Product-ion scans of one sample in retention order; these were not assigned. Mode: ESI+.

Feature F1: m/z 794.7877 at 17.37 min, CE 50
mass/charge | 84.081 | 110.072 | 133.931 | 142.838 | 158.027 | 521.580
norm. int. | 100 | 81 | 73 | 83 | 72 | 78

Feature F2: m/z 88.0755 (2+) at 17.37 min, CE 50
mass/charge | 43.018 | 49.604 | 70.065 | 88.076 | 98.950 | 120.254
norm. int. | 20 | 9 | 51 | 100 | 9 | 7

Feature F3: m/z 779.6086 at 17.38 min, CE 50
mass/charge | 665.332
norm. int. | 100

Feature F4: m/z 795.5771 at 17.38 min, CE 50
mass/charge | 83.354 | 84.080 | 89.381 | 110.071 | 194.677 | 200.566 | 217.780 | 228.429
norm. int. | 46 | 69 | 51 | 100 | 48 | 44 | 41 | 52

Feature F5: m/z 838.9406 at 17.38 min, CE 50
mass/charge | 110.071 | 120.081 | 129.103 | 294.197
norm. int. | 100 | 45 | 35 | 17

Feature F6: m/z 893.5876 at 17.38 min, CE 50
mass/charge | 459.727 | 500.179 | 654.356 | 672.388 | 767.434 | 783.935
norm. int. | 58 | 57 | 100 | 51 | 68 | 52

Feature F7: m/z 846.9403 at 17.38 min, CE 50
mass/charge | 1205.173 | 1222.116 | 1916.553 | 4718.062
norm. int. | 82 | 79 | 84 | 100

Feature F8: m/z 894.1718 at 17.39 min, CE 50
mass/charge | 415.353 | 553.313 | 654.358
norm. int. | 65 | 84 | 100

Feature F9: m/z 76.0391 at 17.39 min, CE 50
mass/charge | 41.486 | 76.039
norm. int. | 52 | 100

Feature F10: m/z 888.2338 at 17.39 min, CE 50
mass/charge | 105.899 | 110.071 | 120.081 | 144.883 | 230.042 | 290.319 | 305.900 | 314.835 | 662.026
norm. int. | 30 | 100 | 36 | 29 | 37 | 27 | 29 | 31 | 32

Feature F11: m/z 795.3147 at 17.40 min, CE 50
mass/charge | 127.255 | 228.435 | 263.722 | 438.895 | 561.267
norm. int. | 81 | 100 | 83 | 94 | 89

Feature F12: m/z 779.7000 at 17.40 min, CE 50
mass/charge | 1047.306 | 1572.555 | 2111.531 | 4530.646
norm. int. | 78 | 78 | 78 | 100

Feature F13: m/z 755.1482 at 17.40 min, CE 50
mass/charge | 109.374 | 157.964 | 162.609 | 184.498 | 228.420 | 286.301
norm. int. | 58 | 58 | 54 | 50 | 100 | 58

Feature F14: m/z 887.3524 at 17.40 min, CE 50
mass/charge | 110.071 | 120.081 | 129.102 | 172.799
norm. int. | 100 | 28 | 41 | 27

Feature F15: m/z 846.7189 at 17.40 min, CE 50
mass/charge | 401.327 | 406.202 | 417.515 | 464.414 | 487.617 | 547.507 | 560.722 | 624.413 | 626.963 | 656.382 | 663.215 | 667.440 | 832.338 | 837.796 | 838.410 | 841.596
norm. int. | 85 | 83 | 97 | 78 | 85 | 100 | 80 | 83 | 87 | 96 | 86 | 88 | 88 | 88 | 91 | 94

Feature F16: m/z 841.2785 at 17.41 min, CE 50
mass/charge | 400.164 | 467.188 | 476.265 | 484.287 | 524.245 | 538.224 | 553.310 | 554.300 | 637.329 | 653.359 | 654.354 | 655.359 | 693.380 | 733.395 | 749.444 | 750.435 | 767.440 | 768.449 | 772.422 | 772.925 | 773.435 | 820.476
norm. int. | 23 | 23 | 17 | 24 | 26 | 19 | 54 | 24 | 28 | 22 | 100 | 27 | 18 | 18 | 26 | 21 | 89 | 38 | 21 | 27 | 26 | 19

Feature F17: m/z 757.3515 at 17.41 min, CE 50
mass/charge | 496.137 | 581.306 | 592.323 | 654.358 | 753.455 | 757.362
norm. int. | 41 | 42 | 50 | 69 | 57 | 100

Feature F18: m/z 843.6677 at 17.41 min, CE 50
mass/charge | 767.453
norm. int. | 100

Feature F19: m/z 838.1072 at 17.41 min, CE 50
mass/charge | 110.071 | 139.800 | 154.896 | 228.436
norm. int. | 100 | 47 | 48 | 53

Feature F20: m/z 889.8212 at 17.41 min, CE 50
mass/charge | 654.359 | 767.442 | 821.452 | 869.777
norm. int. | 100 | 79 | 77 | 69

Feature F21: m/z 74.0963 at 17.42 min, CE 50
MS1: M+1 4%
mass/charge | 46.065 | 74.096
norm. int. | 10 | 100

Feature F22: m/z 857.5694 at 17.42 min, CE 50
mass/charge | 500.453 | 725.947
norm. int. | 94 | 100

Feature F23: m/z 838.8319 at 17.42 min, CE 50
mass/charge | 110.072 | 120.081 | 129.102 | 150.174 | 346.704
norm. int. | 100 | 56 | 50 | 32 | 34

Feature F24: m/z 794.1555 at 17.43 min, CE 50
mass/charge | 84.081 | 88.916 | 110.072 | 208.213 | 292.955 | 396.842 | 702.445
norm. int. | 96 | 79 | 86 | 72 | 75 | 74 | 100

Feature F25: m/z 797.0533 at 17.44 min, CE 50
mass/charge | 467.188 | 524.251 | 536.290 | 537.812 | 538.229 | 553.307 | 600.285 | 637.323 | 646.355 | 654.358 | 655.370 | 709.354 | 726.391 | 767.444 | 768.433 | 772.938 | 782.407 | 783.629
norm. int. | 25 | 32 | 26 | 32 | 39 | 54 | 34 | 23 | 38 | 100 | 26 | 34 | 31 | 81 | 45 | 29 | 36 | 33

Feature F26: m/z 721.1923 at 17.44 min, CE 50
mass/charge | 401.790 | 408.005 | 410.870 | 412.696 | 414.042 | 437.152 | 444.172 | 454.935 | 458.997 | 464.377 | 626.461 | 654.376
norm. int. | 64 | 73 | 71 | 69 | 66 | 86 | 68 | 75 | 72 | 75 | 71 | 100

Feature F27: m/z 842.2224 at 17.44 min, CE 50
mass/charge | 479.243 | 491.960 | 578.990 | 768.947
norm. int. | 80 | 97 | 86 | 100

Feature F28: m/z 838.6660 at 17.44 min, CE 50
mass/charge | 110.071 | 120.081 | 129.102 | 554.590 | 579.292
norm. int. | 100 | 53 | 33 | 32 | 33

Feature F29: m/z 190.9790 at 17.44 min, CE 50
mass/charge | 55.553 | 105.963 | 139.389 | 161.902
norm. int. | 27 | 100 | 30 | 30

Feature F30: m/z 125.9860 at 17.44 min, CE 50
mass/charge | 48.120 | 70.554 | 84.960 | 106.609 | 108.044
norm. int. | 43 | 34 | 60 | 36 | 100

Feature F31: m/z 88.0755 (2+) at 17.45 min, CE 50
mass/charge | 41.671 | 43.018 | 43.367 | 52.688 | 56.986 | 70.065 | 76.175 | 79.621 | 88.076 | 106.982
norm. int. | 5 | 26 | 6 | 6 | 7 | 71 | 7 | 6 | 100 | 6

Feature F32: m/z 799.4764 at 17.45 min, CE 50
mass/charge | 697.202 | 706.290
norm. int. | 80 | 100

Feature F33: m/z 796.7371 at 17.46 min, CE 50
mass/charge | 467.191 | 553.311 | 654.361 | 767.453 | 793.358
norm. int. | 52 | 47 | 100 | 67 | 62

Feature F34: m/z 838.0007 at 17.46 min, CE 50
mass/charge | 92.926 | 110.071 | 303.360 | 404.698
norm. int. | 82 | 100 | 95 | 85

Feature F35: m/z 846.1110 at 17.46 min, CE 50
mass/charge | 654.345
norm. int. | 100

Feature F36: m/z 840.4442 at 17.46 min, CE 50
mass/charge | 654.352 | 801.270
norm. int. | 100 | 100

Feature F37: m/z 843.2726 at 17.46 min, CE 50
mass/charge | 493.681 | 723.439
norm. int. | 67 | 100

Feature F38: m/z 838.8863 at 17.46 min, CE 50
mass/charge | 110.071 | 129.103 | 235.037 | 586.523 | 734.216
norm. int. | 100 | 54 | 51 | 54 | 58

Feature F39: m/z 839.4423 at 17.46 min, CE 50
mass/charge | 104.856 | 110.072 | 116.122 | 120.081 | 126.844 | 133.062 | 221.879 | 404.104
norm. int. | 80 | 100 | 77 | 97 | 68 | 70 | 70 | 65

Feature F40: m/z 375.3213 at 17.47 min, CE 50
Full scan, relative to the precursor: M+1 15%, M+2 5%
mass/charge | 58.990 | 94.049 | 129.846 | 271.068 | 300.934
norm. int. | 100 | 97 | 98 | 93 | 89

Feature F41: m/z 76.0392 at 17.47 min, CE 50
mass/charge | 53.978 | 76.040
norm. int. | 58 | 100

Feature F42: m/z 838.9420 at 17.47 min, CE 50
mass/charge | 110.072 | 215.100 | 287.286 | 707.410 | 832.159
norm. int. | 100 | 70 | 64 | 68 | 71

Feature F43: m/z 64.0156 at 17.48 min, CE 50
mass/charge | 51.321 | 57.189
norm. int. | 100 | 98

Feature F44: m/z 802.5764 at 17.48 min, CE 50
mass/charge | 84.081 | 86.097 | 110.072 | 120.081 | 129.103
norm. int. | 98 | 68 | 100 | 47 | 37

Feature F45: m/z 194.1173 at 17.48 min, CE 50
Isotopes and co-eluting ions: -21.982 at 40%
mass/charge | 58.065 | 88.910 | 107.049 | 135.044 | 194.117
norm. int. | 36 | 11 | 27 | 100 | 66

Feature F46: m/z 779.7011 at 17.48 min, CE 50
mass/charge | 487.073
norm. int. | 100

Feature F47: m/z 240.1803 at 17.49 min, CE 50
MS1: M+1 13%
mass/charge | 53.039 | 56.341 | 66.463 | 78.796 | 86.132 | 92.258
norm. int. | 89 | 100 | 79 | 87 | 88 | 81

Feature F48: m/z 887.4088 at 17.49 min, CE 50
mass/charge | 122.038 | 228.419 | 447.265 | 460.438
norm. int. | 49 | 100 | 46 | 53

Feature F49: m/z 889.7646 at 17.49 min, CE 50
mass/charge | 1235.499 | 4500.250
norm. int. | 69 | 100

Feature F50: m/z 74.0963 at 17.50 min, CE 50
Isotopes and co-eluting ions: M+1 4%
mass/charge | 46.065 | 74.096
norm. int. | 10 | 100

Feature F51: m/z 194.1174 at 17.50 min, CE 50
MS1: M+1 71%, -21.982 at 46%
mass/charge | 45.033 | 48.912 | 89.060 | 109.959
norm. int. | 100 | 21 | 37 | 19

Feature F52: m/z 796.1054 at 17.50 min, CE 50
mass/charge | 84.081 | 110.072 | 120.081 | 171.977 | 278.734
norm. int. | 100 | 95 | 73 | 58 | 65

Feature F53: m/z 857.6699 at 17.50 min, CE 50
mass/charge | 789.976
norm. int. | 100

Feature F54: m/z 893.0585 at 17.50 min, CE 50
mass/charge | 696.368
norm. int. | 100

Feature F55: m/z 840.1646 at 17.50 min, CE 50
mass/charge | 89.610 | 110.072 | 115.594 | 224.716 | 228.420
norm. int. | 34 | 100 | 35 | 26 | 33

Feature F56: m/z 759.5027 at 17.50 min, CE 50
mass/charge | 730.430
norm. int. | 100

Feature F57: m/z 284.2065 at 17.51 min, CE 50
mass/charge | 56.551 | 59.550 | 107.481 | 141.387 | 145.291 | 228.433 | 275.181
norm. int. | 83 | 84 | 90 | 85 | 84 | 99 | 100

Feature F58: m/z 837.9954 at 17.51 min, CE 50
mass/charge | 115.051 | 146.144 | 165.056 | 191.246 | 222.133 | 225.947 | 265.233 | 352.284 | 415.765 | 440.315 | 458.943 | 474.269 | 475.483 | 477.808 | 496.759 | 516.221 | 631.953 | 656.360 | 662.418 | 687.956 | 693.479 | 749.179
norm. int. | 87 | 90 | 86 | 88 | 87 | 88 | 92 | 85 | 99 | 95 | 92 | 97 | 99 | 96 | 85 | 90 | 93 | 97 | 91 | 99 | 91 | 100

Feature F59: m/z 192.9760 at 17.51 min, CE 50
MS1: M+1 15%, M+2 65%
mass/charge | 44.095 | 44.103 | 48.514 | 59.005 | 66.145 | 67.721 | 81.688 | 102.709 | 115.741 | 125.706 | 144.080
norm. int. | 79 | 78 | 84 | 94 | 82 | 86 | 87 | 100 | 86 | 91 | 99

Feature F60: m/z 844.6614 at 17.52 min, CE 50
mass/charge | 415.530 | 445.583 | 445.862 | 476.714 | 497.749 | 501.766 | 530.260 | 540.003 | 571.561 | 589.695 | 678.389 | 720.223 | 774.796
norm. int. | 95 | 87 | 87 | 83 | 90 | 96 | 91 | 88 | 99 | 100 | 83 | 100 | 95

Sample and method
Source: Homo sapiens (uninfected)
Mass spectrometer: Thermo Orbitrap Exploris 240
This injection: dose: 41 µM; material: red blood cells; time: 12 h; health: uninfected; chromatography: HILIC; Atlantis Premier BEH Z-HILIC (100 x 2.1mm, 1.7um)
Title: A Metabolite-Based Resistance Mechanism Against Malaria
